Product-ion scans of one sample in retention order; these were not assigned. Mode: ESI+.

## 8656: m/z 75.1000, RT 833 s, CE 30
{"mz": [75.0999], "h": [1000]}

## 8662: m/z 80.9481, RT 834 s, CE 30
{"mz": [54.0343, 66.0800, 80.9482], "h": [111, 126, 1000]}

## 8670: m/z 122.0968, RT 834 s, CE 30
{"mz": [79.0543, 122.0968], "h": [13, 1000]}

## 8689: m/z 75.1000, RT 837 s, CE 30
{"mz": [75.1000], "h": [1000]}

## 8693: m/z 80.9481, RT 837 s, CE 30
{"mz": [58.0602, 65.9942, 77.9175, 79.0547, 80.9484], "h": [129, 150, 154, 151, 1000]}

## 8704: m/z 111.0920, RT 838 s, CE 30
{"mz": [70.0654, 111.0920], "h": [188, 1000]}

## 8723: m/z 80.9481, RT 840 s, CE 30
{"mz": [58.2353, 80.9479], "h": [130, 1000]}

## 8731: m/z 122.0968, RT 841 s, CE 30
{"mz": [79.0545, 122.0968], "h": [13, 1000]}

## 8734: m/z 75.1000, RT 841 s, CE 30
{"mz": [73.5224, 75.1000], "h": [13, 1000]}

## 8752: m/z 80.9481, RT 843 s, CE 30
{"mz": [54.0342, 60.8895, 79.0546, 80.9481], "h": [172, 160, 238, 1000]}

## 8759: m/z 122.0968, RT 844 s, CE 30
{"mz": [79.0543, 122.0968], "h": [12, 1000]}

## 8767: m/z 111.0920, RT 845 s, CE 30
{"mz": [70.0654, 111.0920], "h": [201, 1000]}

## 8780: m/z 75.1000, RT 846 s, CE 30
{"mz": [65.0887, 75.0999], "h": [14, 1000]}

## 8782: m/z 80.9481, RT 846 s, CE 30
{"mz": [54.0343, 57.9397, 80.9479], "h": [114, 100, 1000]}

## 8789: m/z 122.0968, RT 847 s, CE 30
{"mz": [79.0544, 122.0968], "h": [12, 1000]}

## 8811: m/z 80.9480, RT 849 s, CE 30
{"mz": [54.0344, 80.9482], "h": [179, 1000]}

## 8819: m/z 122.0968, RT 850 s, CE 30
{"mz": [79.0545, 122.0968], "h": [10, 1000]}

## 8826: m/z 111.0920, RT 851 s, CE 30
{"mz": [70.0654, 111.0920], "h": [217, 1000]}

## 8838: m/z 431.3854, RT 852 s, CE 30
{"mz": [52.9047, 81.0706, 95.0858, 97.1016, 109.1006, 175.1492, 190.8948, 197.1594, 197.1807, 304.1802], "h": [294, 359, 682, 433, 299, 408, 319, 1000, 672, 619]}

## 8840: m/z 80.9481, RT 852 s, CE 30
{"mz": [54.0341, 65.9939, 79.0545, 80.9479], "h": [271, 214, 199, 1000]}

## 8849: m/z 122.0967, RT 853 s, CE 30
{"mz": [79.0545, 122.0968], "h": [13, 1000]}

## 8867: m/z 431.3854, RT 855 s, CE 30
{"mz": [62.0350, 69.0696, 81.0703, 95.0861, 163.1487, 228.1974, 356.3080], "h": [435, 498, 1000, 924, 507, 768, 475]}

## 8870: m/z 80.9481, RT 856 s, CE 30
{"mz": [53.0696, 54.0342, 67.9504, 79.0542, 80.9478], "h": [147, 680, 173, 221, 1000]}

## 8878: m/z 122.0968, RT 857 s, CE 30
{"mz": [79.0544, 122.0968], "h": [15, 1000]}

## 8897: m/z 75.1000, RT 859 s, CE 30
{"mz": [68.2439, 75.1000], "h": [12, 1000]}

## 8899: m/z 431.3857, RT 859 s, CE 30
{"mz": [67.0547, 69.8898, 81.0701, 83.0855, 95.0858, 98.8559, 107.0854, 109.0106, 163.1483, 173.1342], "h": [734, 504, 634, 703, 1000, 527, 694, 534, 616, 701]}

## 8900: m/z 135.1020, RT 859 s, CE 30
{"mz": [90.1974], "h": [1000]}

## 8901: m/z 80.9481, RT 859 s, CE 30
{"mz": [54.0343, 79.0544, 80.9482], "h": [190, 181, 1000]}

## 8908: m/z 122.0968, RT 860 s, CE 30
{"mz": [79.0545, 122.0968], "h": [6, 1000]}

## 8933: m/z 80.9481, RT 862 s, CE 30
{"mz": [54.0342, 80.9481], "h": [213, 1000]}

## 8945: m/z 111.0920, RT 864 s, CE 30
{"mz": [70.0654, 111.0920], "h": [206, 1000]}

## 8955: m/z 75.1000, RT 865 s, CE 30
{"mz": [69.5519, 75.0999], "h": [13, 1000]}

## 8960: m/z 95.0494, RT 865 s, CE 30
{"mz": [67.0545, 95.0496], "h": [215, 1000]}

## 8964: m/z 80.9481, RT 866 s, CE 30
{"mz": [54.0342, 62.9937, 80.9481], "h": [249, 219, 1000]}

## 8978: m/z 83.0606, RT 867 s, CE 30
{"mz": [56.0500, 83.0606], "h": [21, 1000]}

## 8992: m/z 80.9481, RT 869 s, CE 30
{"mz": [54.0343, 65.9938, 79.0546, 80.9479], "h": [322, 271, 356, 1000]}

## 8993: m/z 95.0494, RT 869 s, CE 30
{"mz": [67.0545, 95.0494], "h": [226, 1000]}

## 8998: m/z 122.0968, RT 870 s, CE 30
{"mz": [79.0544, 122.0968], "h": [11, 1000]}

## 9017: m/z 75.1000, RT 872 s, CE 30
{"mz": [55.3306, 75.0999], "h": [15, 1000]}

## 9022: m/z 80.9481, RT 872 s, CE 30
{"mz": [50.0757, 54.0343, 63.0064, 65.9935, 80.9480], "h": [172, 190, 174, 290, 1000]}

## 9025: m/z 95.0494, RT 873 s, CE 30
{"mz": [67.0545, 95.0496], "h": [147, 1000]}

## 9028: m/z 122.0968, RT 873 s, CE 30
{"mz": [79.0545, 122.0968], "h": [12, 1000]}

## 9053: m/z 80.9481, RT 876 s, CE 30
{"mz": [79.9496, 80.9480, 81.0171, 81.0532, 81.0704], "h": [276, 1000, 342, 987, 343]}

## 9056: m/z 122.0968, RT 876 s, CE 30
{"mz": [79.0544, 122.0968], "h": [12, 1000]}

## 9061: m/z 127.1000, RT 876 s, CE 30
{"mz": [55.6166, 57.7125, 64.8099, 72.1996, 94.7110, 95.9412, 97.7785, 121.8233], "h": [868, 779, 852, 932, 806, 778, 1000, 933]}

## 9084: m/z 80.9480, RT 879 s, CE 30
{"mz": [55.9263, 65.9936, 79.0546, 80.9477], "h": [234, 311, 330, 1000]}

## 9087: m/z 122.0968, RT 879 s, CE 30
{"mz": [79.0545, 122.0968], "h": [11, 1000]}

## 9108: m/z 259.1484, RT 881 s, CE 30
{"mz": [51.2128, 53.6314, 58.2669, 67.5370, 80.9481, 82.4202, 110.5327, 120.6222, 151.6033, 201.8871], "h": [678, 566, 725, 589, 711, 654, 639, 605, 689, 1000]}

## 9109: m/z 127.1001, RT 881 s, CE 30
{"mz": [70.1324, 93.9201], "h": [1000, 899]}

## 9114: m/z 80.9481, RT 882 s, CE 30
{"mz": [54.0342, 80.9480], "h": [306, 1000]}

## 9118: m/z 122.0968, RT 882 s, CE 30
{"mz": [79.0544, 122.0968], "h": [9, 1000]}

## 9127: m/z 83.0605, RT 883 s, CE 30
{"mz": [56.0500, 83.0606], "h": [26, 1000]}

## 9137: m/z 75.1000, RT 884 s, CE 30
{"mz": [62.6006, 75.0999], "h": [15, 1000]}

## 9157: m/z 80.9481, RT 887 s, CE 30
{"mz": [65.9939, 80.9479], "h": [1000, 920]}

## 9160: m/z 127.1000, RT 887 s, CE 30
{"mz": [50.3710, 66.0119, 68.8246, 73.6701, 101.8040, 121.3783, 125.1245], "h": [1000, 800, 868, 970, 987, 918, 883]}

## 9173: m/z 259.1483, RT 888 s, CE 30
{"mz": [59.3083, 71.0638, 89.2087, 102.5656, 114.4157, 151.7776, 164.8973], "h": [906, 1000, 901, 857, 857, 845, 931]}

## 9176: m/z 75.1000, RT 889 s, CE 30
{"mz": [53.8498, 56.2805, 65.5765, 66.3073, 75.0999], "h": [15, 13, 14, 15, 1000]}

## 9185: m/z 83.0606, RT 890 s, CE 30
{"mz": [56.0500, 83.0606], "h": [27, 1000]}

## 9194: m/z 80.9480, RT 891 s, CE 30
{"mz": [54.0343, 65.9941, 80.9479], "h": [377, 275, 1000]}

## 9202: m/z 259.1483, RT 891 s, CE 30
{"mz": [107.9247, 111.8698, 125.1154, 154.1474], "h": [963, 957, 967, 1000]}

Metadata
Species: Homo sapiens
MS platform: Thermo Q Exactive Plus Orbitrap
Method: HILIC, positive mode
Material: jejunum lumen supernatant
Time: time point 3
Sample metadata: factor: Time point 3
Project: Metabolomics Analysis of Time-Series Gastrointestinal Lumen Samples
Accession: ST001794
